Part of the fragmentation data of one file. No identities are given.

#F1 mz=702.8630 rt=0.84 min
strong (>30%): 158.9628 226.9504 362.9257 430.9133 566.8885
medium (5-30%): 90.9770 242.9241 294.9382 384.8620 498.8990 634.8737 702.8588
weak (<5%): 314.8535 520.8353

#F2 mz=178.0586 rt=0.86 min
strong (>30%): 90.9766 178.0580
medium (5-30%): 57.0694 62.9814 120.0041 160.1089 160.9822
weak (<5%): 84.0803 117.9879 132.0532 133.0348

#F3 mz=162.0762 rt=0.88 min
strong (>30%): 45.0332 56.0495 60.0438 62.0600 73.0844 102.0552 102.0921 121.0503 144.0652
medium (5-30%): 72.0439 85.0268 98.0591 145.0509 162.0751

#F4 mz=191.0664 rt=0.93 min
strong (>30%): 44.0495 57.0445 66.0189 70.0288 73.0273 74.0970 76.0397 84.0827 88.0380 88.0409 131.0519 137.0231 150.0018 191.0690

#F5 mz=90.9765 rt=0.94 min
strong (>30%): 44.0494 45.0526 72.0803
medium (5-30%): 42.0339 45.0344 47.0679 56.0494 70.0649 73.0836
weak (<5%): 43.0372

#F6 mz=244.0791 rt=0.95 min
strong (>30%): 244.0783
medium (5-30%): 70.0638 72.0803 75.0640 86.0603 104.1071 143.0310 146.0446 184.0656 203.0505 203.0566 226.0634
weak (<5%): 111.0561 153.0667

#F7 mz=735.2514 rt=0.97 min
strong (>30%): 379.1204
medium (5-30%): 116.0702 196.0884 232.0936 257.0499 302.1017 379.0688 379.1314 398.1254 408.1480 420.3182 735.2521
weak (<5%): 527.1602 541.1680

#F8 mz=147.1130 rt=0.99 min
strong (>30%): 44.0495 45.0334 70.0289 84.0446 84.0807 130.0868
medium (5-30%): 43.0183 46.0373 56.0498 60.0810 72.0813 87.0438 88.0390 130.0498

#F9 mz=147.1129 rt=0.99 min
strong (>30%): 44.0495 45.0334 70.0289 84.0446 84.0807 130.0868
medium (5-30%): 43.0183 46.0373 56.0498 60.0810 72.0813 87.0438 88.0390 130.0498

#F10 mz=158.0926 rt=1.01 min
strong (>30%): 44.0491 70.0649 114.0663 158.0931
medium (5-30%): 42.0337 43.0288 45.0335 45.0447 68.0492 70.0278 71.0691 116.0709 117.0735 141.0659

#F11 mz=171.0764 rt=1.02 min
strong (>30%): 96.0680 125.0706 171.0760
medium (5-30%): 42.0340 55.0553 68.0488 81.0447 95.0611 107.0616 126.0893 153.0659 154.0617
weak (<5%): 130.0852 141.0636

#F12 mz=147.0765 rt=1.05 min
strong (>30%): 45.0331 84.0808
medium (5-30%): 41.0386 43.0174 44.0211 46.0369 56.0488 60.0804 84.0442 87.0434 87.0453 88.0475 130.0501 130.0864

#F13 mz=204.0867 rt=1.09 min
strong (>30%): 41.0391 43.0548 45.0330 46.0642 70.0650 95.0368 96.0448 116.0702 117.0730 186.1130
medium (5-30%): 53.0381 55.0539 71.0699 159.0951

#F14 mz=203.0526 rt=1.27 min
strong (>30%): 46.0652 70.0651 116.0704
medium (5-30%): 44.0492 55.0296 58.0512 58.0656 71.0595 88.0861 98.0966 114.0659 158.1294 203.0513
weak (<5%): 58.0288

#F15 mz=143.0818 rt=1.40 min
strong (>30%): 44.0496 81.0448 110.0480 125.0711 126.0213
medium (5-30%): 54.0339 68.0487 82.0499 83.0512 84.0803 109.0401 111.0552 125.0578 143.0815

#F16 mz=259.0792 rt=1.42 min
strong (>30%): 59.0604 70.0646 146.0914 146.0939 157.0618 259.0796
medium (5-30%): 60.0764 87.0445 96.0446 97.0477 116.0709 124.0378 125.9871 195.1104

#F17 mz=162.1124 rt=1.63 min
strong (>30%): 43.0176 56.0492 58.0651 74.0598 120.0650 121.0510 162.1124
medium (5-30%): 57.0329 59.0723 60.0803 85.0293 87.0437 94.0392 102.0905

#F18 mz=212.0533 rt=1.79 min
strong (>30%): 41.0388 53.0378 68.0496 81.0333 83.0608 96.0439 109.0765 112.0390 113.0591 114.0670 124.0747 124.0861 127.0405 212.0552

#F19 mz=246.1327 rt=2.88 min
strong (>30%): 84.0808 182.0803 182.1193 200.1276 246.1320
medium (5-30%): 44.0490 57.0702 87.0322 99.0571 112.0751 112.1145 128.0695 129.1009 129.1391

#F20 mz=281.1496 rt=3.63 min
strong (>30%): 55.0544 81.0335 85.0285 109.0645 138.0663 150.0553 160.0759 166.1592 193.0474 193.1185 205.0706 243.1449 253.1543 281.1487

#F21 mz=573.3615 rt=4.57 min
strong (>30%): 213.1237
medium (5-30%): 70.0649 72.0810 74.0603 209.0919 269.1752 344.1804 556.2987
weak (<5%): 116.0722 227.1035 245.1153 326.1719

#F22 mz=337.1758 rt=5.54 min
strong (>30%): 68.0576 73.0472 81.0700 136.0751 140.1035 164.0711 182.0796 182.0826 195.1101 302.1234 337.1734
medium (5-30%): 122.0600 152.1045 319.1689

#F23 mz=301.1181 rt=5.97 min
strong (>30%): 81.0697 91.0550 133.1003 155.1051 158.0956 201.1005 227.0831 229.1021 241.0970 255.1107 283.1028 283.1076 301.1207
medium (5-30%): 226.0708

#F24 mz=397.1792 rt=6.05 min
strong (>30%): 234.1486
medium (5-30%): 86.0952 148.0763 150.0899 161.0839 171.1166 216.1371 236.1815 256.1216 292.1919 379.1885 379.1997
weak (<5%): 227.1821 361.2829

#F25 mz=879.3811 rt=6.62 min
strong (>30%): 177.0551 615.2350 879.3792
medium (5-30%): 87.0436 104.1088 145.0268 193.0881 291.0657 317.2146 411.1886 422.1517 439.1845 873.4185
weak (<5%): 323.0923

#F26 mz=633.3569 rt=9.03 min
strong (>30%): 633.3552
medium (5-30%): 60.0799 81.0707 84.0424 85.0279 107.0850 117.0706 130.0852 135.1180 137.1344 181.1266 571.2277 615.2032 615.3103

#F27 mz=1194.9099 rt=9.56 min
strong (>30%): 357.2790 785.5919
medium (5-30%): 375.2925 410.3276 802.6151
weak (<5%): 373.2821 375.2800 408.3092 767.5774 802.4189

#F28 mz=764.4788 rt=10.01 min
strong (>30%): 87.0437 367.2872 385.2962 722.9766
medium (5-30%): 111.1179 125.1331 245.1892 263.2352 281.2462 405.1285 729.4423 737.4969 747.4413 764.4781

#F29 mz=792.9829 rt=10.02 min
strong (>30%): 744.4936
medium (5-30%): 45.0336 71.0856 89.0599 117.0918 133.0845 155.0987 177.1121 184.0728 736.4845 744.5090
weak (<5%): 87.0450 719.3147 784.4796

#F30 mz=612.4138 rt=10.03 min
strong (>30%): 45.0331 87.0453 89.0595 133.0866 603.8908 612.4128
medium (5-30%): 71.0862 93.0549 177.1114 295.2364 318.2054 540.8350 571.2728 603.9013

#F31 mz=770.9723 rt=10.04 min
strong (>30%): 722.4777
medium (5-30%): 45.0337 89.0600 133.0860 291.2326 762.4497
weak (<5%): 43.0552 57.0698 71.0859 85.1012 121.0648 177.1131 247.2059 713.9605

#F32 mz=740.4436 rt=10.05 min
strong (>30%): 700.4658
medium (5-30%): 45.0338 71.0846 85.1011 89.0599 133.0861 247.2071 291.2319 692.4542
weak (<5%): 127.1475 165.0909 177.1140 691.9523 740.4395

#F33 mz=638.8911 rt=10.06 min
strong (>30%): 590.4006
medium (5-30%): 45.0337 71.0857 80.0543 85.1015 89.0595 133.0865 177.1125 581.8876
weak (<5%): 57.0697 87.0439 165.0905 247.2061 518.8204

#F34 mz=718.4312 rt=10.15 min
strong (>30%): 678.4564
medium (5-30%): 45.0324 57.0697 86.0971 89.0597 102.0674 121.0630 133.0871 184.0065 184.0737 431.2336 510.2248 670.4430 678.9388

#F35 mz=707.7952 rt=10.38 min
strong (>30%): 45.0333 71.0850 89.0591 177.1112 221.1390 707.7907
medium (5-30%): 85.1010 87.0439 121.0648 131.0700 133.0839 133.0861 317.7078 702.4521

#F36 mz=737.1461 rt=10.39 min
strong (>30%): 45.0334 89.0592 737.1450
medium (5-30%): 57.0693 80.0553 87.0442 102.0674 131.0707 133.0861 177.1098 728.9740 731.4614 731.8056 737.1547

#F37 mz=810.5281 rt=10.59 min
strong (>30%): 45.0381 71.0889 87.0465 89.0623 133.0851 801.9410
medium (5-30%): 57.0736 85.1036 102.0682 121.0654 131.0687 177.1075 247.1945 291.2162

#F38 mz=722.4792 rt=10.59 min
strong (>30%): 45.0380 87.0467 89.0620 133.0849
medium (5-30%): 57.0746 71.0892 73.0675 165.0889 177.1066 221.1302 243.1390 247.1934 291.2155 713.8997

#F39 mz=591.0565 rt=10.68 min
strong (>30%): 45.0334 89.0597 133.0854
medium (5-30%): 57.0696 71.0854 73.0645 85.1014 87.0441 177.1111 243.1519 584.7142 585.0541 585.3868 591.0614

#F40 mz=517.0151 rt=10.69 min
strong (>30%): 45.0335 71.0853 89.0597 133.0859
medium (5-30%): 43.0543 57.0699 85.1012 87.0439 121.0648 177.1123 291.2317 511.3395 511.6736 517.0152

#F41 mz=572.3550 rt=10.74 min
strong (>30%): 313.2726
medium (5-30%): 43.0545 99.1178 145.0861 519.3048
weak (<5%): 57.0334 57.0701 80.0556 83.0866 85.1005 95.0852 241.1988 307.2632 572.3547

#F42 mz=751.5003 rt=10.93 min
strong (>30%): 45.0337 89.0597 751.4996
medium (5-30%): 57.0704 71.0855 85.1012 133.0858 305.2487 742.9955
weak (<5%): 43.0541 83.0490 87.0446 135.1014 165.0933

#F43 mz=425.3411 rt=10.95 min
strong (>30%): 83.0857 85.0286 149.0954
medium (5-30%): 43.0544 57.0692 71.0841 81.0702 89.0586 107.0855 111.1172 121.0998 367.2834 384.3355 425.3364

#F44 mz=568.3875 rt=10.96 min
strong (>30%): 45.0333 89.0599 559.8752 568.3882
medium (5-30%): 57.0698 71.0853 80.0541 85.1002 87.0436 121.0655 133.0860 177.1133 291.2313 496.8076

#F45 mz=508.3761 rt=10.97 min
strong (>30%): 43.0184 104.1063 104.1078 197.0692 508.3693 508.3816
medium (5-30%): 86.0975 153.0903 171.1168 205.1574 231.1379 238.1821 313.2811 361.2392

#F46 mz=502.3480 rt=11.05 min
strong (>30%): 45.0333 57.0693 71.0856 89.0597 121.0643 133.0862 359.2073 485.3472
medium (5-30%): 43.0538 165.0912 177.1124 291.2307 493.8311 502.3456

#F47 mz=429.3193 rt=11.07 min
strong (>30%): 429.3184
medium (5-30%): 115.0376 149.0955 411.3224 411.3622 412.2907
weak (<5%): 60.0818 109.1021 123.1161 133.1026 173.0567 191.1806 238.2263 393.3259

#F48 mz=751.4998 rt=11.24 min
strong (>30%): 751.5004
medium (5-30%): 45.0338 87.0441 89.0598 99.1157 99.1177 147.0817 177.1123 313.2713 314.2774 381.7703 562.4907 743.4857 746.0399

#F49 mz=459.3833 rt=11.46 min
strong (>30%): 43.0182 45.0439 81.0699 95.0839 97.1029 105.0687 122.0665 159.0916 177.1150 199.1764 202.0726 316.1854 417.8580 442.3221

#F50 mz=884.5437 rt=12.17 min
strong (>30%): 385.2739
medium (5-30%): 831.5038 849.5073
weak (<5%): 81.0691 95.0872 126.0580 131.0854 201.1667 261.1634 317.0687 695.5063 867.5245 874.9471 884.5470

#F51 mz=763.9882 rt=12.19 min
strong (>30%): 172.0790 763.9881
medium (5-30%): 89.0602 133.0848 184.0732 313.2740 337.2713 575.5057
weak (<5%): 45.0334 59.0480 73.0467 112.0760 247.2056 745.5126
